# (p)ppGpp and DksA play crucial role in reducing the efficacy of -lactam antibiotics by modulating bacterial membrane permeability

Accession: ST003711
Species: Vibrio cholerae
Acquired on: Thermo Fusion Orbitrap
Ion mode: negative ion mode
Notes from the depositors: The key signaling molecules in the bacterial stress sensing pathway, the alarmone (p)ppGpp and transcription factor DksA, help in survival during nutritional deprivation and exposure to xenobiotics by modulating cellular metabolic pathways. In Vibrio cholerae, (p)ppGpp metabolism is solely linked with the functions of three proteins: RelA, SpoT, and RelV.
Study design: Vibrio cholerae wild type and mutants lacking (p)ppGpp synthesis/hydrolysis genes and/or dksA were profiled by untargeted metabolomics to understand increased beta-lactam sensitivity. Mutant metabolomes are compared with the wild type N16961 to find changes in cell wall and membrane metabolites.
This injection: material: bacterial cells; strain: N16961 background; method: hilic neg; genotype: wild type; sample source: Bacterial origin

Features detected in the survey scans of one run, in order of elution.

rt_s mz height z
221 498.9004 6.0e3 -
223 564.9371 8.3e3 -
223 384.8308 5.5e3 -
223 560.9602 5.4e3 -
225 335.8813 9.1e3 -
225 188.0158 8.8e3 -
227 300.9969 1.2e4 -
227 234.0036 8.1e3 -
227 324.9139 6.0e3 -
227 299.9046 6.0e3 -
227 72.0089 5.6e3 -
227 464.5882 5.6e3 -
227 229.0485 4.9e3 -
228 166.9960 2.6e4 -
228 333.8842 1.0e4 -
228 704.4932 1.0e4 -
228 760.5899 8.9e3 -
228 318.8562 8.9e3 -
228 120.9287 5.9e3 -
228 780.4229 5.7e3 -
230 229.9919 1.4e4 -
230 540.6537 1.2e4 -
230 776.5641 1.1e4 -
230 630.6961 8.0e3 -
230 364.9086 6.7e3 -
230 390.9278 6.4e3 -
230 108.0215 6.3e3 -
230 319.9073 5.0e3 -
230 708.4878 4.9e3 -
232 186.0188 2.4e4 -
232 513.1495 2.1e4 -
232 223.9748 1.2e4 -
232 540.1685 1.1e4 -
232 551.1055 8.5e3 -
232 293.0032 6.3e3 -
232 317.9102 5.6e3 -
232 520.8208 5.3e3 -
234 102.0276 3.8e4 -
234 623.1944 1.9e4 1
234 151.0453 1.4e4 -
